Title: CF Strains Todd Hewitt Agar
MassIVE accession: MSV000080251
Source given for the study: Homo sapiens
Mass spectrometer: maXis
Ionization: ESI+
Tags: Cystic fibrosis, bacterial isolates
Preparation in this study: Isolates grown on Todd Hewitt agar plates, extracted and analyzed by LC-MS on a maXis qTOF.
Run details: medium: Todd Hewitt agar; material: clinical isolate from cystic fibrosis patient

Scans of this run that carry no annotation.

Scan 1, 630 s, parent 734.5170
Strong [over 20%]: 730.5188, 731.5322, 732.5535, 734.5166
Weak [up to 20%]: 122.9623, 124.0846, 155.0709, 155.9559, 175.1425, 182.0885, 190.9028, 226.9469, 314.2888, 323.1219, 335.1745, 362.1668, 371.2343, 382.2191, 412.2098, 492.3338, 499.3277, 506.2681, 521.3427, 561.3407, 563.3519, 591.5261, 592.5430, 615.5075, 622.4006, 627.3588, 673.4638, 679.4178, 731.4741, 732.2833, 732.4382, 732.5042

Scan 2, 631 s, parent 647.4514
Strong [over 20%]: 535.3246, 645.4895, 647.4490
Weak [up to 20%]: 205.1251, 210.0428, 242.2859, 280.2030, 306.8098, 311.2466, 324.2521, 342.7874, 364.2886, 371.1847, 385.1318, 403.8337, 406.2061, 422.2067, 423.1958, 426.3013, 429.3069, 463.3033, 473.3421, 474.3015, 475.2987, 476.3137, 486.1781, 492.3428, 496.3251, 536.3205, 537.3194, 538.3406, 539.4559, 548.3979, 589.5568, 610.3770, 620.5759

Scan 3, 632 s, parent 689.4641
Strong [over 20%]: 689.4596
Weak [up to 20%]: 110.1001, 151.1085, 166.0981, 168.0818, 175.2230, 176.0634, 191.1062, 193.0872, 216.9264, 226.9518, 252.1341, 263.1310, 282.2779, 288.1294, 306.2094, 309.1382, 433.3157, 461.3052, 462.1937, 493.3667, 498.3112, 514.3218, 520.3657, 528.3817, 551.4805, 577.3428, 578.3354, 604.2533, 604.4292, 614.4011, 617.5044, 686.4508, 687.4518, 687.4669, 687.4858

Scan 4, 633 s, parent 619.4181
Strong [over 20%]: 619.4185
Weak [up to 20%]: 107.9639, 142.0912, 175.0725, 180.0871, 181.1183, 195.1015, 199.0629, 211.0950, 221.0796, 265.2122, 328.8277, 349.2354, 375.2622, 395.1677, 426.3200, 435.3279, 455.9780, 464.3703, 503.3220, 507.2931, 508.2897, 509.2883, 556.4203, 558.4032, 563.3478, 573.3629, 573.9009, 580.3528, 594.3967, 616.4467, 616.5370, 616.5714, 617.4540, 617.5891, 617.8781

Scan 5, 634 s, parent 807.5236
Strong [over 20%]: 805.5060, 807.5204
Weak [up to 20%]: 133.1000, 135.0311, 160.0459, 203.1241, 211.1413, 219.0743, 270.9767, 291.0848, 293.1019, 309.1218, 315.1238, 319.1490, 323.1568, 367.1791, 377.2519, 379.2081, 388.0583, 409.2034, 454.3791, 457.2226, 477.3324, 485.6990, 491.3336, 494.1383, 521.4935, 605.6205, 633.3665, 635.3920, 705.5424, 711.6302, 747.5070, 748.6210, 772.4903, 803.5730

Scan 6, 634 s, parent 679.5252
Strong [over 20%]: 391.2589, 392.2615, 465.3321, 677.4049
Weak [up to 20%]: 64.9130, 118.0845, 146.9969, 213.0172, 225.1446, 245.2274, 251.1306, 263.1508, 279.1350, 279.2061, 283.0960, 297.1400, 307.1969, 339.1561, 353.2009, 354.2462, 407.2313, 409.2650, 437.3419, 474.3576, 482.3183, 483.3317, 518.7280, 519.3582, 521.3973, 567.4097, 568.4008, 621.4138, 622.4147, 640.9786, 677.5211, 679.5319

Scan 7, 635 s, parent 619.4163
Strong [over 20%]: 507.2933, 619.4139
Weak [up to 20%]: 107.0856, 113.1344, 142.0854, 167.1099, 178.0943, 203.1021, 224.0985, 227.1772, 247.2454, 253.1410, 258.2077, 273.1798, 291.1994, 324.2498, 334.1985, 352.2393, 352.3475, 377.2475, 378.2598, 414.9816, 425.3027, 455.4002, 471.3051, 475.6784, 491.8600, 498.3490, 504.3500, 508.2919, 509.3046, 512.2910, 537.4289, 559.5208, 616.5142, 616.5931

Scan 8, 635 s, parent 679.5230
Strong [over 20%]: 279.1364, 353.2039, 391.2622, 409.2656, 465.3312, 521.3884, 522.3875, 567.4008, 595.4684, 621.4064, 621.4671, 631.3925, 677.4072, 679.5248
Weak [up to 20%]: 151.1421, 221.1177, 233.1698, 234.1104, 245.1835, 299.3368, 307.2006, 326.8404, 353.2511, 363.2646, 401.2475, 410.2687, 437.3282, 466.3080, 468.2073, 469.3350, 519.3653, 523.3989, 551.3355, 569.3333, 596.4756, 676.4234

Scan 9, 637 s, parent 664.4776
Strong [over 20%]: 234.1507, 280.1444, 508.3557, 510.5563, 661.4661, 662.4821, 664.4770
Weak [up to 20%]: 107.9638, 132.0973, 148.0810, 185.1075, 197.0792, 208.1535, 210.8553, 232.2057, 274.1864, 277.1404, 280.1767, 322.9851, 336.2164, 346.2755, 389.2416, 392.3014, 422.2298, 427.2115, 440.2243, 448.3466, 462.2905, 490.3362, 492.3477, 509.3556, 540.0179, 552.3535, 553.3248, 625.0189, 626.9686

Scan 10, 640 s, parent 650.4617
Strong [over 20%]: 181.0894, 184.8918, 226.1306, 250.1777, 271.1443, 277.1711, 286.0344, 291.1565, 318.2059, 323.2952, 344.1760, 362.2010, 379.2006, 403.1509, 415.2750, 419.3848, 446.2556, 447.2682, 488.9610, 517.2681, 522.3397, 536.2911, 536.3234, 538.3325, 545.4613, 562.4119, 576.3815, 588.4374, 589.4796, 643.7818, 647.3782, 647.4315, 647.5344, 648.4429, 650.4590
Weak [up to 20%]: 312.0410

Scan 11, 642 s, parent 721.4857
Strong [over 20%]: 285.0953, 719.4694, 721.4866
Weak [up to 20%]: 104.1034, 123.8431, 157.0996, 167.1034, 194.9973, 202.0470, 216.1476, 219.0713, 220.0788, 221.0802, 255.1601, 265.0690, 279.1629, 280.1104, 295.1457, 313.2071, 324.2047, 336.2081, 351.2108, 371.1836, 388.2933, 409.2718, 427.2447, 454.2986, 459.5508, 465.3465, 577.5120, 578.5219, 607.3444, 609.3577, 610.3704, 661.4709, 662.4644

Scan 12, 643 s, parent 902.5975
Strong [over 20%]: 902.5923
Weak [up to 20%]: 118.0975, 200.9493, 215.0939, 215.1668, 255.2332, 261.1681, 313.1297, 319.2023, 380.2076, 390.1876, 423.2191, 447.2964, 463.2427, 488.3928, 496.2887, 497.2010, 522.2656, 535.3165, 539.3162, 540.7946, 564.2080, 564.2392, 604.4080, 675.3339, 689.4221, 730.5001, 780.8170, 820.5154, 867.4164, 870.3756, 898.3490, 898.6248, 899.6061, 900.5825, 901.0740

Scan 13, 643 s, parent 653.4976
Strong [over 20%]: 653.4928
Weak [up to 20%]: 109.1029, 117.0908, 199.1134, 207.1338, 221.0737, 232.8909, 241.1972, 249.0746, 266.0774, 266.2914, 267.0867, 281.2927, 282.2971, 283.2632, 285.0124, 296.1095, 302.0190, 327.8408, 347.2062, 362.1886, 371.2296, 374.2501, 401.3078, 419.2697, 443.1898, 447.2754, 487.9887, 499.2408, 533.3268, 542.3397, 586.1523, 630.3234, 650.4557, 651.4530, 651.5319

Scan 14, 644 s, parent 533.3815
Strong [over 20%]: 93.0300, 107.0818, 143.0853, 149.0238, 151.0690, 158.9688, 169.0892, 197.0809, 199.1839, 233.0704, 264.1616, 266.1749, 281.2988, 282.2789, 283.0162, 299.2981, 302.2200, 378.2950, 385.1197, 421.2567, 423.2770, 423.3139, 473.3503, 486.3222, 503.0613, 507.3329, 530.3857, 531.3316, 531.3970, 533.3870
Weak [up to 20%]: 125.0919, 240.8736, 265.1707, 272.1532, 309.1265, 471.3455

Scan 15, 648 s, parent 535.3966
Strong [over 20%]: 281.2945, 282.2801, 299.3051, 371.1577, 533.3799, 535.3965
Weak [up to 20%]: 102.0912, 111.9601, 121.1022, 126.0253, 132.1022, 162.0089, 168.8971, 182.8995, 184.9133, 186.9055, 216.7594, 247.2244, 283.2838, 293.1330, 299.0594, 309.3148, 311.1530, 327.3306, 329.2360, 330.7165, 337.2595, 352.1847, 378.3064, 423.2682, 423.2788, 425.2687, 445.2859, 532.3570, 532.4882, 533.2913

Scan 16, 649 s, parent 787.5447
Strong [over 20%]: 785.5128, 787.5433
Weak [up to 20%]: 88.0465, 105.0327, 132.1001, 157.1285, 162.0521, 183.2090, 195.0424, 200.1308, 217.1432, 277.1084, 287.9070, 313.2011, 342.7619, 373.2061, 383.2773, 415.2918, 425.2474, 457.3234, 538.8427, 591.5572, 593.4125, 640.4224, 643.3284, 657.5341, 706.5571, 707.5464, 721.4844, 727.5223, 727.6417, 728.5194, 731.5561, 747.0417, 784.5815, 786.0051

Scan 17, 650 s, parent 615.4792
Strong [over 20%]: 177.0890, 193.1200, 309.1984, 337.2337, 469.3461
Weak [up to 20%]: 67.9377, 79.9874, 102.0589, 133.0863, 147.1199, 178.0907, 189.0885, 193.1447, 194.1183, 195.0641, 197.9483, 209.1558, 213.0696, 222.0592, 222.1125, 223.0646, 223.8431, 237.1476, 241.0646, 241.1850, 279.1564, 281.3495, 311.2108, 314.1790, 381.2599, 470.3531, 497.3812, 612.9174, 613.4434, 613.5172, 613.6558

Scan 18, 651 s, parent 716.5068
Strong [over 20%]: 115.0754, 195.0033, 335.2172, 336.2237, 391.2802, 577.5174, 716.5101
Weak [up to 20%]: 112.1177, 166.1002, 197.1073, 211.0779, 250.1457, 265.0713, 266.1456, 267.0815, 285.1301, 298.1417, 354.1977, 370.2461, 392.2864, 396.2325, 435.1830, 476.3039, 479.2456, 480.3124, 490.2883, 493.2508, 519.3702, 561.3787, 563.6229, 649.5179, 650.4048, 659.4728, 713.4634, 714.3610, 714.4861

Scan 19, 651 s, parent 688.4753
Strong [over 20%]: 576.3518, 686.4638, 688.4755
Weak [up to 20%]: 89.0639, 109.1050, 127.1098, 132.9854, 155.0087, 163.0477, 165.9312, 175.0358, 189.1349, 190.9052, 208.0332, 218.9126, 271.1143, 296.1747, 313.0138, 334.0866, 341.2095, 349.3507, 365.8185, 383.2917, 385.1816, 404.2844, 414.1527, 418.2569, 424.3120, 505.3372, 505.7797, 561.5106, 627.4771, 628.8921, 633.4341, 656.3501, 686.3359

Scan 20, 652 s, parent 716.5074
Strong [over 20%]: 195.0038, 294.1382, 335.2170, 391.2833, 714.5244, 716.5052
Weak [up to 20%]: 45.0661, 86.0945, 139.1105, 178.0754, 180.0012, 194.1898, 215.9659, 239.0900, 249.0770, 265.1306, 266.1521, 298.1420, 322.9843, 323.1237, 339.1844, 354.2002, 368.2050, 424.1263, 424.2646, 438.0102, 463.3000, 501.2726, 518.3010, 519.3560, 545.4536, 577.5244, 578.5104, 599.3926, 604.3813, 675.6213

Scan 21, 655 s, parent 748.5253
Strong [over 20%]: 688.5117, 748.5313
Weak [up to 20%]: 132.1020, 133.0876, 155.0733, 162.0544, 200.0883, 228.0831, 240.2477, 241.0693, 242.0721, 297.1335, 316.1451, 323.1574, 340.2101, 360.1455, 380.1541, 391.2590, 424.2593, 487.3355, 576.3842, 593.9763, 636.4026, 636.4428, 666.5248, 667.5376, 689.5185, 690.4971, 690.5458, 744.5477, 745.4201, 745.5717, 745.5887, 745.6097, 746.4946, 746.5808

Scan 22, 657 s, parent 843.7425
Strong [over 20%]: 87.0636, 157.1559, 175.1700, 200.1661, 229.1908, 258.2163, 316.2921, 392.2917, 841.2512, 843.7487
Weak [up to 20%]: 78.0661, 88.0656, 100.1044, 117.1179, 130.1209, 146.1147, 153.1597, 233.2284, 258.7253, 261.2310, 287.2480, 287.7435, 288.2530, 288.7460, 319.2845, 325.2903, 354.2383, 355.1744, 480.4661, 553.5191, 555.5058, 679.2448, 739.7393, 802.6507, 840.7717, 841.7670

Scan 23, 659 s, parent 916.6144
Strong [over 20%]: 914.6071, 916.6168
Weak [up to 20%]: 145.1063, 166.0875, 171.0844, 242.2916, 275.1983, 302.0297, 313.0596, 332.1855, 360.1149, 360.1791, 376.1797, 379.1977, 387.1546, 388.8540, 389.2540, 391.1978, 394.8870, 415.2176, 420.1843, 434.2465, 456.9809, 457.2231, 461.9493, 489.2899, 519.0048, 577.3112, 631.5623, 714.4604, 724.5865, 744.5426, 814.6389, 834.6300, 912.6131, 913.6246

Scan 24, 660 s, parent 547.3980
Strong [over 20%]: 140.9601, 142.0242, 158.9615, 184.8833, 186.9053, 226.0107, 226.9471, 233.0884, 242.1710, 251.0427, 252.8760, 263.2156, 296.9965, 298.3547, 315.1524, 315.2018, 321.9932, 343.1366, 366.0924, 375.2202, 380.2351, 413.2633, 416.6528, 419.1846, 435.2693, 438.4905, 489.2327, 501.3235, 517.3802, 545.3411, 545.3786, 547.3961
Weak [up to 20%]: 174.0457, 244.0555, 414.2702, 466.2705

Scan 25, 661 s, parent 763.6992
Strong [over 20%]: 761.6894, 763.7040
Weak [up to 20%]: 87.0640, 121.0895, 203.1133, 215.2143, 231.1616, 269.1578, 283.2824, 289.2430, 294.2722, 299.3174, 304.3118, 305.0301, 329.2575, 340.1031, 387.3181, 422.3438, 433.3855, 440.1790, 443.3632, 444.4062, 491.1320, 557.7071, 577.7396, 623.6273, 648.1520, 648.5590, 661.5800, 693.6371, 719.7075, 728.4062, 734.9780, 759.7108, 760.7217, 761.7960

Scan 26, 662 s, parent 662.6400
Strong [over 20%]: 662.6447
Weak [up to 20%]: 105.0239, 139.1067, 143.0811, 157.1644, 159.0969, 161.1321, 163.0863, 175.0851, 186.1889, 190.9612, 211.0637, 232.1816, 259.2262, 285.7139, 295.2761, 306.2087, 319.7849, 325.2118, 345.2808, 348.2288, 362.2842, 420.4320, 421.4148, 438.3626, 478.4252, 510.6639, 534.4605, 549.4748, 550.4932, 552.5035, 602.5936, 621.5790, 628.6675, 644.2964, 660.6274

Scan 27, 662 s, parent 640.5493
Strong [over 20%]: 229.1224, 341.2706, 640.5562
Weak [up to 20%]: 80.9111, 92.8914, 120.1091, 149.0911, 175.0788, 178.1447, 202.1187, 211.0697, 211.1069, 230.1232, 254.7596, 264.1939, 296.2608, 314.2620, 314.2854, 353.3301, 393.3517, 408.3978, 416.3148, 426.4133, 427.4147, 453.4150, 454.4345, 503.3996, 510.5710, 511.4879, 530.2769, 530.5059, 543.3218, 603.8091, 618.5789, 628.6425, 637.6138

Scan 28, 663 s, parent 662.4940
Strong [over 20%]: 662.4944
Weak [up to 20%]: 109.0674, 125.0937, 126.0605, 131.0846, 132.1017, 156.1762, 158.9610, 169.1316, 225.0338, 277.1797, 280.7090, 292.1915, 295.1884, 324.8952, 357.2225, 377.9503, 420.3089, 421.3231, 438.2375, 450.2982, 478.3242, 496.3581, 510.5597, 511.2744, 511.5566, 520.5822, 538.6044, 550.3676, 551.3713, 577.8927, 601.4600, 603.5203, 613.0782, 658.9994, 660.4731

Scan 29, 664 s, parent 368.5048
Strong [over 20%]: 71.0285, 77.0558, 81.0899, 104.0087, 107.9918, 134.0830, 139.1205, 144.1793, 162.0847, 183.2246, 184.2108, 187.8145, 226.1261, 237.2710, 243.8078, 255.2354, 256.3229, 257.3169, 270.2057, 298.3618, 301.2879, 313.3887, 324.4001, 325.3977, 366.9531

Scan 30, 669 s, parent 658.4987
Strong [over 20%]: 231.1737, 477.3169, 478.3228, 601.4475, 658.5015
Weak [up to 20%]: 80.9270, 93.0681, 132.1086, 149.0282, 158.9636, 161.1290, 167.0647, 173.1287, 180.1056, 197.0762, 208.1324, 209.1181, 213.0808, 214.1122, 214.1558, 216.9284, 232.1692, 249.1810, 261.1806, 288.1958, 288.2194, 304.2328, 306.2392, 323.2365, 337.1681, 339.0385, 352.2418, 375.1000, 544.3547, 549.3393, 599.4374
